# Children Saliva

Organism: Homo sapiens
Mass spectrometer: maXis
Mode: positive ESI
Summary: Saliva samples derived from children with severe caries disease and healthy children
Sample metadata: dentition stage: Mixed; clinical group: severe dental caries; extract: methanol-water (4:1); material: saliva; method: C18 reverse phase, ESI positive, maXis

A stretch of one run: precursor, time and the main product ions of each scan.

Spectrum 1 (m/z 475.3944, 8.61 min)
(101.0703, 253)
(153.0048, 296)
(221.1078, 203)
(233.1553, 466)
(239.1104, 203)
(284.0899, 219)
(289.1766, 327)
(391.3091, 232)
(433.2934, 498)
(475.3954, 999)

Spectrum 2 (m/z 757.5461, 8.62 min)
(239.0041, 817)
(254.9973, 394)
(270.9926, 223)
(339.0929, 337)
(407.1840, 177)
(425.2036, 386)
(509.2922, 671)
(510.2908, 177)
(677.4825, 219)
(757.5508, 999)

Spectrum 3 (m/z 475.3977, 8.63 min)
(137.0094, 548)
(263.1031, 300)
(283.1015, 284)
(307.1986, 277)
(407.3208, 294)
(433.2987, 999)
(434.3032, 652)
(457.3947, 377)
(473.3653, 290)
(475.4044, 868)

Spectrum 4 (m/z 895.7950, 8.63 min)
(299.2576, 192)
(575.5125, 145)
(579.5339, 783)
(580.5347, 253)
(593.5134, 999)
(594.5170, 180)
(611.5238, 204)
(621.5442, 254)
(639.5479, 141)
(877.5801, 139)

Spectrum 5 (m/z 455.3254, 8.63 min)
(85.1046, 174)
(111.1221, 168)
(120.9947, 186)
(139.1073, 150)
(175.0149, 999)
(175.0585, 186)
(249.1860, 174)
(315.1763, 255)
(358.0080, 212)
(453.3686, 251)

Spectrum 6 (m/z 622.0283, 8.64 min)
(290.9267, 31)
(329.9633, 33)
(455.9866, 52)
(477.9865, 42)
(540.0066, 101)
(567.3175, 50)
(619.1118, 84)
(619.1483, 61)
(620.1180, 94)
(622.0294, 999)

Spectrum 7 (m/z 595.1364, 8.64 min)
(223.0614, 333)
(225.0424, 181)
(281.0501, 520)
(282.0484, 167)
(297.0817, 675)
(298.0836, 174)
(299.0615, 791)
(300.0655, 257)
(355.0694, 999)
(356.0711, 263)

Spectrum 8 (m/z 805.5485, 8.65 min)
(239.0040, 226)
(284.9551, 859)
(285.9540, 279)
(298.9695, 518)
(299.9718, 358)
(304.9659, 221)
(383.0639, 206)
(745.5802, 217)
(746.5685, 240)
(805.5534, 999)

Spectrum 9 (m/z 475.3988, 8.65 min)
(121.0127, 159)
(171.0152, 151)
(217.1682, 177)
(218.1675, 153)
(391.2988, 160)
(407.2995, 168)
(433.2938, 437)
(434.2978, 203)
(473.2951, 194)
(475.3967, 999)

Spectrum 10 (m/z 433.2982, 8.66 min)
(85.1032, 59)
(149.0242, 90)
(164.9847, 74)
(179.0013, 119)
(197.0132, 75)
(214.9862, 46)
(229.0005, 78)
(230.0030, 48)
(281.1015, 70)
(433.2980, 999)

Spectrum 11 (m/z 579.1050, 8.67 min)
(147.0649, 324)
(149.0472, 271)
(167.0551, 263)
(400.9823, 347)
(475.0030, 836)
(476.0030, 303)
(563.0754, 999)
(564.0804, 597)
(565.0688, 427)
(579.1044, 461)

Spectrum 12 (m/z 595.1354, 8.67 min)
(223.0656, 777)
(297.0752, 320)
(299.0633, 662)
(300.0623, 322)
(310.3063, 369)
(355.0672, 989)
(356.0737, 458)
(433.2980, 999)
(434.3025, 445)
(593.5882, 351)

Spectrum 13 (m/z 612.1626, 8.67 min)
(223.0623, 675)
(236.0186, 587)
(266.9949, 420)
(281.0443, 999)
(283.2600, 610)
(297.0840, 595)
(298.0819, 587)
(299.0666, 640)
(371.0950, 378)
(595.1433, 473)

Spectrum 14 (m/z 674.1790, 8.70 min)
(223.0619, 460)
(239.0023, 765)
(254.9993, 669)
(270.9922, 610)
(281.0440, 612)
(299.0594, 895)
(563.0771, 601)
(564.0751, 514)
(579.1033, 999)
(671.6191, 793)

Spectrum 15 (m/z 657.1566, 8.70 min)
(267.0022, 999)
(299.0617, 529)
(300.0620, 426)
(355.0600, 420)
(357.0445, 398)
(475.0038, 526)
(476.0006, 579)
(579.1018, 434)
(580.0947, 451)
(655.5607, 551)

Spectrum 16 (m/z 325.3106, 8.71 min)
(163.1513, 600)
(243.8814, 516)
(257.2321, 438)
(270.0890, 457)
(282.3119, 411)
(300.0439, 438)
(323.1492, 464)
(323.2043, 600)
(323.2923, 575)
(325.3127, 999)

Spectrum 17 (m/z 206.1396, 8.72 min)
(76.0738, 83)
(102.0584, 124)
(107.0841, 100)
(148.0917, 87)
(163.0625, 124)
(171.8334, 40)
(188.1274, 378)
(206.1366, 999)

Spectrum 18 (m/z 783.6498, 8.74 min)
(179.0010, 581)
(194.9954, 249)
(213.0063, 360)
(229.0014, 442)
(449.2961, 219)
(533.3862, 559)
(534.3943, 222)
(767.6246, 176)
(781.6293, 216)
(783.6514, 999)

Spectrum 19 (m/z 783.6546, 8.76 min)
(178.9990, 272)
(194.9971, 439)
(197.0119, 274)
(213.0048, 258)
(229.0024, 420)
(449.3047, 205)
(533.3870, 570)
(534.3911, 337)
(767.6266, 188)
(783.6531, 999)

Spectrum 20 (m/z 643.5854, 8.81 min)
(121.0124, 172)
(137.0085, 113)
(153.0053, 55)
(171.0127, 68)
(373.2940, 77)
(391.3037, 252)
(392.3062, 79)
(601.4865, 129)
(602.4937, 94)
(643.5864, 999)

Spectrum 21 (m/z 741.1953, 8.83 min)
(224.9890, 267)
(239.0042, 222)
(281.0501, 517)
(299.0608, 999)
(300.0607, 269)
(355.0683, 192)
(359.0293, 182)
(429.0892, 433)
(430.0911, 222)
(503.1089, 579)

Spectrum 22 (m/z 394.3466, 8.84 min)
(83.0846, 238)
(93.0711, 169)
(151.0934, 194)
(195.1260, 147)
(227.1987, 138)
(249.2620, 140)
(326.0413, 145)
(352.3052, 143)
(379.3440, 150)
(394.3486, 999)

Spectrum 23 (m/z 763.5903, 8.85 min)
(179.0001, 239)
(241.0015, 107)
(254.9979, 105)
(433.2989, 445)
(434.3013, 143)
(601.4874, 999)
(602.4879, 554)
(603.4856, 180)
(745.5861, 163)
(746.5802, 183)

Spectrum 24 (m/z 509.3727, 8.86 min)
(135.0191, 180)
(163.1497, 137)
(167.0529, 115)
(255.0076, 140)
(270.9887, 112)
(323.1757, 365)
(324.1835, 164)
(341.1872, 314)
(342.1923, 206)
(509.3792, 999)

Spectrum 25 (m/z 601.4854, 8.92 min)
(164.9862, 50)
(179.0012, 198)
(180.9803, 36)
(194.9949, 81)
(197.0106, 75)
(210.9890, 41)
(213.0083, 63)
(214.9855, 35)
(229.0006, 61)
(601.4839, 999)

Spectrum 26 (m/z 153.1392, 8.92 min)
(152.0812, 84)
(152.1040, 67)
(152.1295, 24)
(153.0661, 42)
(153.1021, 150)
(153.1373, 999)

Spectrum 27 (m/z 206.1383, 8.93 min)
(76.0756, 190)
(146.9776, 125)
(164.1623, 211)
(170.1122, 46)
(206.1353, 999)

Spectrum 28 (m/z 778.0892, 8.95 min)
(239.0058, 517)
(240.9961, 325)
(254.9999, 349)
(509.2947, 286)
(533.3914, 211)
(601.4846, 216)
(678.4851, 253)
(693.9887, 999)
(736.0352, 593)
(778.0887, 676)

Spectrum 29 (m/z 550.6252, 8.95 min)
(95.0855, 51)
(163.1473, 34)
(246.1816, 36)
(298.3444, 89)
(479.2237, 43)
(529.3485, 37)
(533.5339, 46)
(548.4027, 43)
(548.4563, 44)
(550.6266, 999)

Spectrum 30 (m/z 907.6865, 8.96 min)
(179.0021, 172)
(194.9967, 162)
(307.2148, 174)
(433.2983, 696)
(435.2964, 162)
(475.4007, 147)
(601.4842, 999)
(602.4863, 463)
(745.5845, 178)
(746.5957, 138)

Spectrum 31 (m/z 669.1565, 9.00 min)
(281.0513, 356)
(285.0102, 239)
(299.0614, 191)
(355.0706, 999)
(356.0721, 265)
(357.0650, 181)
(371.1025, 629)
(372.1002, 267)
(643.5854, 614)
(644.5912, 289)

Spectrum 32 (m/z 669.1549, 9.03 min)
(223.0632, 240)
(285.0103, 247)
(299.0619, 542)
(355.0710, 993)
(356.0691, 288)
(371.0999, 999)
(391.3070, 227)
(643.5864, 881)
(644.5897, 614)
(645.5863, 290)

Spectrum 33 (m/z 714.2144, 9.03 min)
(193.0138, 311)
(193.0467, 229)
(341.0206, 254)
(355.0731, 237)
(461.3253, 311)
(710.7560, 265)
(711.1765, 404)
(711.5846, 377)
(712.5328, 265)
(714.2212, 999)

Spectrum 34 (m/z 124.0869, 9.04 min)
(105.9532, 15)
(124.0869, 999)

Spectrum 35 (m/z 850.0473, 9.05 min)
(245.9527, 40)
(320.9188, 47)
(543.9487, 43)
(551.4958, 47)
(563.9701, 46)
(675.9814, 94)
(808.0024, 999)
(809.0028, 141)
(810.0046, 50)
(850.0464, 286)

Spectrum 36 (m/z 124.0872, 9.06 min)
(105.9527, 53)
(124.0873, 999)

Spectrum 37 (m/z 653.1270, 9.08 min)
(239.0989, 528)
(326.9588, 679)
(415.0318, 836)
(460.9568, 547)
(475.0091, 474)
(551.0282, 556)
(637.1018, 999)
(638.0974, 460)
(639.0911, 424)
(653.1217, 488)

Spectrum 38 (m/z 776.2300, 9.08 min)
(239.0061, 999)
(509.2933, 386)
(683.0045, 254)
(693.9899, 858)
(736.0453, 559)
(772.6816, 359)
(773.1866, 267)
(773.5430, 285)
(773.6669, 397)
(776.2277, 472)

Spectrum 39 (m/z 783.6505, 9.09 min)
(179.0009, 999)
(194.9953, 583)
(213.0062, 236)
(214.9883, 234)
(229.0006, 401)
(281.1076, 229)
(533.3884, 773)
(767.6187, 355)
(767.6526, 224)
(783.6489, 851)

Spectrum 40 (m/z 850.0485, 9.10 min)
(348.9745, 42)
(359.9554, 50)
(431.9485, 40)
(543.9563, 47)
(655.9873, 45)
(675.9816, 130)
(808.0041, 999)
(809.0038, 158)
(810.0070, 40)
(850.0466, 213)

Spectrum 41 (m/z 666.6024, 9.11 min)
(121.0120, 97)
(137.0093, 146)
(153.0076, 130)
(162.0423, 74)
(171.0166, 115)
(391.3047, 449)
(392.3130, 99)
(643.5898, 999)
(644.5952, 615)
(645.5923, 126)

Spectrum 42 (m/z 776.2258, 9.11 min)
(239.0050, 170)
(252.9875, 138)
(323.0920, 151)
(339.0886, 142)
(387.3683, 208)
(425.2025, 144)
(426.2049, 165)
(509.2941, 251)
(693.9893, 999)
(776.2327, 423)

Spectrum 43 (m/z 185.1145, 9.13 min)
(99.0788, 199)
(140.0663, 207)
(145.1028, 167)
(158.1165, 283)
(185.1161, 999)

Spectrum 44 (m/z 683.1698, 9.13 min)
(297.0844, 465)
(299.0637, 633)
(355.0727, 999)
(369.0858, 847)
(372.1052, 447)
(373.0983, 410)
(445.1226, 400)
(517.1235, 456)
(679.4840, 580)
(681.5669, 456)

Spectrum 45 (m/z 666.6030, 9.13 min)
(121.0146, 171)
(137.0081, 169)
(171.0200, 110)
(389.2849, 52)
(391.3045, 273)
(392.3148, 100)
(393.3151, 65)
(643.5862, 999)
(644.5928, 489)
(645.5969, 177)

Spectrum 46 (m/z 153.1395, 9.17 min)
(153.0973, 129)
(153.1391, 999)

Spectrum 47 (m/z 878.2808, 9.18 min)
(287.1984, 228)
(356.0699, 246)
(400.9900, 239)
(445.1287, 253)
(474.9998, 246)
(579.5302, 325)
(591.5064, 411)
(592.4637, 260)
(863.5500, 492)
(878.2822, 999)

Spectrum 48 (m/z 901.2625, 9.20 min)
(145.1060, 841)
(238.9676, 754)
(254.9790, 705)
(335.1948, 999)
(493.1711, 719)
(607.3865, 927)
(635.3832, 934)
(636.4024, 862)
(799.4086, 690)
(880.5936, 740)

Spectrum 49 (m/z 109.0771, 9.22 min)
(80.9394, 202)
(109.0773, 999)

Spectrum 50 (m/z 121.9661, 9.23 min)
(103.9576, 194)
(121.9667, 999)

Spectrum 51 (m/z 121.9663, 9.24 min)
(82.9378, 29)
(100.9512, 68)
(103.9565, 194)
(107.0682, 36)
(121.9667, 999)

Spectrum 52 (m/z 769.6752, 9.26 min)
(164.9847, 190)
(179.0025, 349)
(194.9987, 150)
(239.0085, 136)
(249.0784, 89)
(431.2855, 74)
(435.2750, 82)
(509.2940, 132)
(604.4930, 115)
(769.6711, 999)

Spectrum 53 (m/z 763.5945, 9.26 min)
(178.9995, 304)
(224.9905, 203)
(239.0034, 265)
(254.9946, 186)
(341.1026, 185)
(433.2998, 424)
(601.4863, 999)
(602.4863, 427)
(603.4904, 202)
(745.5803, 220)

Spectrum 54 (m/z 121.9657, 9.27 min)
(103.9565, 213)
(121.9667, 999)

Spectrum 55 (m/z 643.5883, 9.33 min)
(121.0136, 109)
(171.0080, 82)
(179.0003, 88)
(194.9960, 82)
(391.3057, 112)
(392.3029, 101)
(601.4916, 326)
(602.4899, 103)
(602.5195, 156)
(643.5900, 999)

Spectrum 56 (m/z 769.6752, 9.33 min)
(164.9849, 197)
(179.0024, 279)
(180.9957, 174)
(194.9925, 182)
(197.0078, 153)
(214.9866, 130)
(228.9970, 171)
(281.1069, 134)
(755.5089, 137)
(769.6696, 999)

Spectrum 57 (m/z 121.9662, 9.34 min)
(98.9506, 28)
(100.9459, 34)
(103.9556, 55)
(121.9663, 999)

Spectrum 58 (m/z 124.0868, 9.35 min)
(105.9525, 63)
(124.0873, 999)

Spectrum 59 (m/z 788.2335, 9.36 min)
(179.0008, 880)
(213.0045, 419)
(229.0039, 502)
(281.1049, 251)
(533.3875, 595)
(534.3923, 658)
(535.3812, 251)
(768.6332, 244)
(785.6586, 305)
(788.2321, 999)

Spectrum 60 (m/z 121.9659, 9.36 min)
(103.9562, 180)
(121.9662, 999)

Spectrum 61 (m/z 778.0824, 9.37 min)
(239.0018, 354)
(255.0215, 166)
(256.9781, 217)
(270.9975, 289)
(429.9561, 169)
(510.2949, 428)
(561.9757, 182)
(693.9890, 999)
(736.0449, 529)
(778.0917, 373)

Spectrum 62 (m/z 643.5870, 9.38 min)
(139.0058, 219)
(171.0155, 195)
(178.0382, 204)
(197.0114, 225)
(311.2890, 199)
(391.2964, 206)
(391.3237, 195)
(601.4784, 550)
(602.4903, 399)
(643.5834, 999)

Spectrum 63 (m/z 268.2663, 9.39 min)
(83.0866, 305)
(227.2533, 184)
(229.0085, 299)
(247.0403, 208)
(268.2655, 999)

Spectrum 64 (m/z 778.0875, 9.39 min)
(239.0017, 580)
(252.9796, 412)
(298.9304, 289)
(591.3756, 303)
(678.4606, 324)
(693.9926, 999)
(694.9904, 433)
(736.0242, 353)
(759.5507, 315)
(778.0788, 265)

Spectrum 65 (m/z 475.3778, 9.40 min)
(111.1017, 79)
(111.1177, 89)
(120.9956, 999)
(122.9981, 63)
(139.0064, 65)
(167.1808, 140)
(289.1801, 134)
(307.1986, 90)
(457.4413, 63)
(473.3437, 115)

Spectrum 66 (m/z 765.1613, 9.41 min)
(178.9990, 450)
(223.0623, 230)
(355.0638, 216)
(357.0723, 363)
(433.2976, 369)
(601.4824, 697)
(603.4884, 322)
(762.1954, 400)
(763.2070, 358)
(765.1647, 999)

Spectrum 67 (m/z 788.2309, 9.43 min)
(179.0013, 999)
(197.0126, 376)
(229.0060, 184)
(239.0000, 171)
(281.0791, 148)
(449.2860, 333)
(533.3896, 841)
(534.3896, 375)
(745.6085, 191)
(786.6726, 188)

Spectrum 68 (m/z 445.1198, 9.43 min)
(82.9878, 316)
(341.0183, 308)
(342.9890, 430)
(345.0067, 320)
(359.0365, 999)
(429.0928, 544)
(430.0812, 219)
(431.0792, 333)
(442.3692, 257)
(443.3215, 303)

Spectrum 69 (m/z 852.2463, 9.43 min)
(194.0055, 96)
(250.9220, 78)
(251.0126, 80)
(254.9994, 105)
(543.9637, 109)
(808.0021, 999)
(809.0013, 306)
(850.0461, 220)
(850.2449, 243)
(852.2582, 203)

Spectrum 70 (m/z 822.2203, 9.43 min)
(129.1142, 389)
(326.9676, 350)
(355.0683, 327)
(359.0219, 309)
(373.1031, 318)
(445.1209, 322)
(712.1076, 283)
(803.5704, 999)
(804.5875, 428)
(822.2190, 617)

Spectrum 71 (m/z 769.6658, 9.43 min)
(202.9950, 129)
(213.0018, 174)
(229.0043, 133)
(249.0834, 180)
(604.4899, 144)
(766.1491, 286)
(766.8104, 161)
(767.1514, 307)
(768.1559, 320)
(769.6757, 999)

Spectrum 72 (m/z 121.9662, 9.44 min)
(103.9525, 323)
(121.9653, 999)

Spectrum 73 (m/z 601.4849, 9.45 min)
(164.9831, 164)
(179.0003, 98)
(194.9973, 69)
(198.9883, 80)
(210.9977, 74)
(229.0004, 145)
(267.0829, 67)
(281.1064, 67)
(283.0916, 97)
(601.4846, 999)

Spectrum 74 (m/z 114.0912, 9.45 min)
(86.0628, 101)
(114.0914, 999)

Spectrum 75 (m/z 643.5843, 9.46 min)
(98.1022, 183)
(137.0078, 302)
(139.0105, 187)
(235.1134, 190)
(390.2825, 156)
(391.3080, 424)
(392.2982, 137)
(461.3833, 167)
(601.4919, 284)
(643.5876, 999)

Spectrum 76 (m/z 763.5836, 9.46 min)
(239.0047, 464)
(254.9989, 235)
(285.0042, 289)
(299.0621, 368)
(409.1808, 244)
(433.3025, 340)
(507.2693, 235)
(601.4852, 999)
(602.4867, 576)
(745.5754, 272)

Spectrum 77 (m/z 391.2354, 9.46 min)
(109.1027, 246)
(177.0860, 999)
(207.0989, 844)
(261.2588, 189)
(283.1487, 460)
(285.1557, 202)
(359.2031, 328)
(359.2320, 202)
(389.2498, 328)
(389.2981, 139)

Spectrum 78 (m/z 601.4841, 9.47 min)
(164.9864, 103)
(179.0010, 336)
(180.0040, 111)
(180.9826, 134)
(194.9956, 167)
(197.0140, 84)
(229.0021, 108)
(249.0864, 101)
(281.1036, 116)
(601.4845, 999)

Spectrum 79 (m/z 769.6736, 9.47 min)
(164.9811, 104)
(179.0001, 226)
(180.9772, 169)
(229.0019, 150)
(239.0067, 161)
(407.1871, 123)
(677.5994, 116)
(766.1534, 123)
(768.1713, 105)
(769.6672, 999)

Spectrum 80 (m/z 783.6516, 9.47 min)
(179.0030, 495)
(194.9934, 350)
(210.9887, 381)
(214.9831, 354)
(229.0007, 676)
(533.3871, 390)
(534.3919, 228)
(780.8271, 466)
(781.6270, 288)
(783.6451, 999)

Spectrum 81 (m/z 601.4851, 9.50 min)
(194.9960, 88)
(196.9771, 70)
(198.9860, 76)
(213.0006, 108)
(220.0399, 102)
(229.0020, 176)
(249.0883, 83)
(281.0914, 67)
(284.0772, 79)
(601.4862, 999)

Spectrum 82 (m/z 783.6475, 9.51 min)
(179.0010, 458)
(194.9989, 999)
(229.0017, 562)
(231.0034, 374)
(281.1064, 562)
(533.3924, 769)
(677.4746, 296)
(780.8259, 564)
(781.6306, 344)
(783.6444, 559)

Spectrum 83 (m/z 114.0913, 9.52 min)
(113.0814, 153)
(114.0898, 999)

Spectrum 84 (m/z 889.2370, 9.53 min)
(239.0988, 408)
(287.0025, 238)
(295.0981, 271)
(299.0601, 294)
(355.0686, 891)
(356.0685, 337)
(359.0262, 621)
(429.0880, 999)
(430.1010, 546)
(886.6083, 294)

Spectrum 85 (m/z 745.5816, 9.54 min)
(224.9883, 156)
(239.0017, 143)
(240.0027, 125)
(254.9600, 103)
(255.0081, 143)
(255.9959, 101)
(327.1007, 143)
(677.4826, 131)
(678.4885, 90)
(745.5848, 999)

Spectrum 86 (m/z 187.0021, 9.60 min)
(162.9870, 331)
(163.9906, 999)
(164.0486, 88)
(164.9925, 292)
(165.9902, 292)
(173.1669, 88)

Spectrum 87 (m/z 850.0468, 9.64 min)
(241.9446, 157)
(312.9799, 148)
(439.2086, 186)
(563.9684, 358)
(591.5009, 269)
(705.4182, 148)
(751.4637, 170)
(807.9952, 999)
(808.9882, 403)
(850.0402, 753)

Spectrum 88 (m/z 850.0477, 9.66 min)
(223.0038, 181)
(227.9091, 179)
(227.9353, 193)
(299.9187, 176)
(328.9679, 167)
(551.4985, 167)
(591.5027, 400)
(784.4523, 214)
(807.9958, 999)
(809.0018, 454)

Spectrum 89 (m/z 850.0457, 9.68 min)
(91.0544, 135)
(256.9808, 130)
(359.0479, 147)
(461.9985, 122)
(564.4702, 128)
(591.5054, 204)
(635.9803, 114)
(808.0063, 999)
(809.0071, 381)
(850.0491, 488)

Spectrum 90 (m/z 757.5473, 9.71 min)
(239.0058, 539)
(252.9825, 178)
(254.9990, 312)
(323.1013, 259)
(339.0901, 185)
(425.1994, 146)
(509.2964, 386)
(510.3034, 239)
(677.4918, 159)
(757.5522, 999)

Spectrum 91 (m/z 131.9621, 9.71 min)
(103.9583, 158)
(121.9662, 999)
(122.1391, 52)
(131.9651, 422)

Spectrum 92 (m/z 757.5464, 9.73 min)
(239.0063, 217)
(240.0003, 188)
(253.9933, 96)
(254.9669, 108)
(255.0015, 325)
(323.1036, 103)
(426.1991, 103)
(509.3023, 374)
(511.3131, 98)
(757.5517, 999)

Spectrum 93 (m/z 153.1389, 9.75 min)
(152.1239, 47)
(153.1170, 113)
(153.1391, 999)
(153.4788, 22)

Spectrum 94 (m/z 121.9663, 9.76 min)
(103.9552, 134)
(121.9662, 999)

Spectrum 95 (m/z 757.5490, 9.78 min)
(239.0049, 300)
(254.9936, 574)
(339.0893, 325)
(341.1122, 246)
(423.1837, 239)
(425.2026, 404)
(509.2950, 333)
(510.2911, 260)
(678.4811, 217)
(757.5498, 999)

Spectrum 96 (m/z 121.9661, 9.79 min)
(103.9560, 175)
(121.9668, 999)

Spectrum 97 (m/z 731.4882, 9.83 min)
(383.1485, 135)
(384.1552, 124)
(551.3301, 99)
(552.3497, 175)
(607.3984, 100)
(663.4520, 223)
(664.4868, 119)
(687.4383, 168)
(687.4756, 109)
(731.4910, 999)

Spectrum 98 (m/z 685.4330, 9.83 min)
(384.1348, 67)
(685.4378, 999)

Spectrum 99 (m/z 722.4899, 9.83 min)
(383.1440, 221)
(439.2095, 238)
(495.2670, 365)
(496.2692, 128)
(551.3309, 245)
(552.3319, 141)
(607.3980, 112)
(663.4558, 999)
(664.4597, 336)
(685.4376, 119)

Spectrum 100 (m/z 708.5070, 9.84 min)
(384.1459, 165)
(439.2078, 369)
(440.2046, 366)
(495.2670, 940)
(551.3275, 502)
(552.3346, 194)
(607.3910, 311)
(663.4507, 459)
(664.4586, 370)
(708.5173, 999)
